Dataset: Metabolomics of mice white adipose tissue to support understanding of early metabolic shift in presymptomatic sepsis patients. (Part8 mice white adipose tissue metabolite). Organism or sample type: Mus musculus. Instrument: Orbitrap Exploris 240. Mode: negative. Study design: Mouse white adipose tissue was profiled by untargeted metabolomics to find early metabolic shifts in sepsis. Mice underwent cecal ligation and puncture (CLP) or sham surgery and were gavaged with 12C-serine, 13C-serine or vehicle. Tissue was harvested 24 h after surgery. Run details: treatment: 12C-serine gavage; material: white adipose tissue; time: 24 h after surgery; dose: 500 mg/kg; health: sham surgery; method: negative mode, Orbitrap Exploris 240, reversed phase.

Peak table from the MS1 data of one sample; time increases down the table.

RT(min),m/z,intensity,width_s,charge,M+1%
5.34,310.857,2.7e4,20,-,-
5.35,656.715,1.1e5,25,-,-
5.35,482.790,7.9e4,32,1,28
5.35,476.776,6.6e4,14,-,-
5.35,554.720,5.4e4,15,1,24
5.35,335.862,5.0e4,26,-,-
5.35,318.798,4.9e4,16,-,-
5.35,285.909,4.2e4,80,-,-
5.35,246.965,4.1e4,26,-,-
5.35,195.874,3.1e4,31,-,-
5.35,252.830,2.8e4,15,-,-
5.35,195.913,2.7e4,56,-,-
5.35,204.897,2.6e4,31,-,-
5.37,466.792,4.1e4,83,-,-
5.37,275.906,3.1e4,16,-,-
5.38,213.915,1.1e5,26,-,-
5.38,216.871,4.4e4,6,-,-
5.38,150.876,4.0e4,26,-,-
5.38,244.884,2.9e4,24,-,-
5.39,338.859,1.0e5,84,-,-
5.39,297.827,6.5e4,26,-,-
5.39,325.833,3.7e4,21,-,-
5.39,178.904,3.7e4,10,-,-
5.40,148.879,1.2e5,26,-,-
5.40,123.878,9.9e4,28,-,-
5.40,203.886,8.2e4,25,-,-
5.40,157.899,7.4e4,24,-,-
5.40,289.934,5.3e4,18,-,-
5.40,119.908,4.7e4,9,-,-
5.40,416.847,4.4e4,58,-,-
5.40,235.858,3.6e4,26,-,-
5.41,243.890,5.4e4,26,-,-
5.41,484.789,5.1e4,80,-,-
5.43,170.833,1.3e5,39,-,-
5.43,183.848,1.2e5,16,-,-
5.43,231.871,1.1e5,79,-,-
5.43,189.858,1.0e5,16,-,-
5.43,168.836,8.5e4,34,-,-
5.43,248.887,8.3e4,16,-,-
5.43,316.801,8.2e4,16,-,-
5.43,238.858,7.1e4,12,-,-
5.43,207.919,5.9e4,31,-,-
5.43,349.837,4.8e4,11,-,-
5.43,141.868,4.7e4,26,-,-
5.43,404.846,4.6e4,15,-,-
5.43,472.834,3.5e4,12,-,-
5.43,210.867,3.0e4,16,-,-
5.43,250.884,2.9e4,21,-,-
5.43,292.869,2.6e4,8,-,-
5.44,203.906,6.1e4,15,-,-
5.44,92.920,5.1e4,16,-,-
5.44,408.789,3.7e4,14,-,-
5.44,199.887,3.5e4,22,-,-
5.44,324.835,3.1e4,15,-,-
5.44,265.877,2.7e4,26,-,-
5.44,151.884,2.6e4,14,-,-
5.45,185.875,5.8e4,24,-,-
5.46,169.925,5.7e4,25,-,-
5.46,533.775,5.5e4,32,-,-
5.46,233.861,4.9e4,26,-,-
5.46,498.785,4.8e4,26,-,-
5.47,133.907,1.1e5,14,-,-
5.47,224.895,6.0e4,25,-,-
5.47,234.924,5.6e4,26,-,-
5.47,216.870,3.8e4,10,-,-
5.47,223.840,3.6e4,65,-,-
5.47,534.780,3.5e4,24,-,-
5.47,486.786,2.8e4,25,-,-
5.49,125.899,6.3e4,27,-,-
5.49,159.916,3.1e4,20,-,-
5.50,334.961,9.9e4,5,-,-
5.50,317.091,8.0e4,3,-,-
5.51,548.133,1.3e5,4,1,27
5.51,299.919,1.1e5,5,-,-
5.51,766.039,1.0e5,3,-,-
5.51,429.977,1.0e5,4,-,-
5.51,473.988,7.6e4,3,-,-
5.51,265.023,7.3e4,3,-,-
5.51,482.142,6.6e4,3,-,-
5.51,556.166,6.1e4,3,-,-
5.51,508.009,5.9e4,4,-,-
5.51,203.087,4.4e4,4,-,-
5.51,543.970,3.4e4,3,-,-
5.51,447.989,3.3e4,3,-,-
5.51,161.045,3.2e4,21,-,-
5.52,229.937,1.2e5,4,-,-
5.52,240.109,1.2e5,3,-,-
5.52,301.989,1.2e5,3,-,-
5.52,288.091,1.2e5,4,-,-
5.52,157.931,1.2e5,4,-,-
5.52,306.028,1.1e5,3,-,-
5.52,316.057,1.1e5,3,-,-
5.52,718.230,1.1e5,3,-,-
5.52,302.080,1.1e5,3,-,-
5.52,143.952,9.9e4,3,-,-
5.52,277.060,8.7e4,3,-,-
5.52,203.082,8.6e4,3,-,-
5.52,175.942,8.4e4,4,-,-
5.52,309.984,8.3e4,4,-,-
5.52,186.934,7.5e4,3,-,-
5.52,113.989,7.1e4,6,-,-
5.52,346.007,6.5e4,3,-,-
5.52,189.940,6.3e4,3,-,-
5.52,274.062,6.3e4,3,-,-
5.52,432.144,6.2e4,3,-,-
5.52,191.020,5.5e4,3,-,-
5.52,199.007,5.3e4,5,-,-
5.52,662.157,5.3e4,3,-,-
5.52,448.010,5.2e4,4,-,-
5.52,141.936,4.9e4,4,-,-
5.52,361.070,4.9e4,4,-,-
5.52,320.013,4.8e4,3,-,-
5.52,581.152,4.5e4,3,-,-
5.52,345.008,3.7e4,3,-,-
5.52,87.009,3.7e4,20,-,-
5.52,392.147,3.6e4,3,-,-
5.53,591.107,1.3e5,3,1,30
5.53,335.042,1.2e5,4,-,-
5.53,325.014,1.1e5,3,-,-
5.53,262.018,1.1e5,4,-,-
5.53,433.133,1.0e5,3,-,-
5.53,305.989,9.8e4,4,-,-
5.53,399.172,8.8e4,3,-,-
5.53,241.083,7.8e4,5,-,-
5.53,378.007,6.8e4,4,-,-
5.53,290.057,5.7e4,4,-,-
5.53,441.166,5.6e4,3,-,-
5.53,316.018,5.5e4,3,-,-
5.53,118.993,5.4e4,8,-,-
5.53,287.088,5.4e4,3,-,-
5.53,344.006,4.7e4,4,-,-
5.53,465.954,4.4e4,4,-,-
5.53,659.094,4.4e4,3,-,-
5.53,334.096,3.3e4,3,-,-
5.53,340.008,3.2e4,3,-,-
5.53,203.074,3.0e4,6,-,-
5.54,442.155,6.7e4,3,-,-
5.54,272.048,6.6e4,4,-,-
5.54,493.994,5.7e4,3,-,-
5.54,503.152,5.5e4,3,-,-
5.54,507.164,4.9e4,3,-,-
5.54,271.059,3.9e4,3,-,-
5.54,305.021,3.3e4,4,-,-
5.54,306.009,2.8e4,4,-,-
5.55,355.076,1.1e5,4,-,-
5.55,349.868,1.0e5,23,-,-
5.55,453.954,4.1e4,4,-,-
5.55,531.970,4.1e4,6,-,-
5.55,609.913,4.0e4,5,-,-
5.55,611.914,3.1e4,5,-,-
5.55,580.911,3.0e4,5,-,-
5.55,386.004,2.6e4,5,-,-
5.56,238.858,1.1e5,4,-,-
5.56,92.920,9.0e4,3,-,-
5.56,134.988,8.8e4,38,-,-
5.56,339.838,7.1e4,10,-,-
5.56,210.950,5.7e4,12,-,-
5.56,130.875,4.3e4,5,-,-
5.56,124.886,2.9e4,3,-,-
5.56,375.976,2.6e4,3,-,-
5.56,166.833,2.6e4,23,-,-
5.59,195.811,1.1e5,20,-,-
5.59,133.907,9.6e4,10,-,-
5.59,255.822,9.2e4,54,-,-
5.59,91.912,8.1e4,67,-,-
5.59,169.907,3.3e4,37,-,-
5.60,246.965,4.9e4,45,-,-
5.60,141.913,4.5e4,63,-,-
5.60,259.816,3.4e4,63,-,-
5.61,189.870,8.3e4,64,-,-
5.61,163.941,8.2e4,37,-,-
5.61,153.913,7.8e4,28,-,-
5.62,199.899,1.2e5,34,-,-
5.62,357.089,1.2e5,3,-,-
5.62,511.793,1.0e5,27,-,-
5.62,143.884,5.4e4,46,-,-
5.62,265.890,4.3e4,5,-,-
5.62,275.918,3.7e4,27,-,-
5.63,188.986,1.0e5,3,-,-
5.65,252.830,3.2e4,15,-,-
5.65,408.789,3.1e4,13,-,-
5.66,453.787,7.5e4,67,-,-
5.67,263.866,3.4e4,36,-,-
5.68,231.871,1.2e5,67,-,-
5.68,317.973,3.6e4,3,-,-
5.69,265.851,8.3e4,80,-,-
5.69,247.885,2.7e4,67,-,-
5.72,145.881,3.7e4,49,-,-
5.72,128.871,3.1e4,13,-,-
5.73,133.907,9.4e4,94,-,-
5.73,119.908,6.8e4,8,-,-
5.73,157.863,4.4e4,28,-,-
5.73,163.897,3.6e4,11,-,-
5.73,217.871,3.1e4,16,-,-
5.74,223.902,9.3e4,62,-,-
5.74,242.887,7.9e4,66,-,-
5.74,179.842,3.1e4,35,-,-
5.76,285.909,4.6e4,64,-,-
5.78,500.785,2.6e4,38,-,-
5.79,210.879,3.1e4,22,-,-
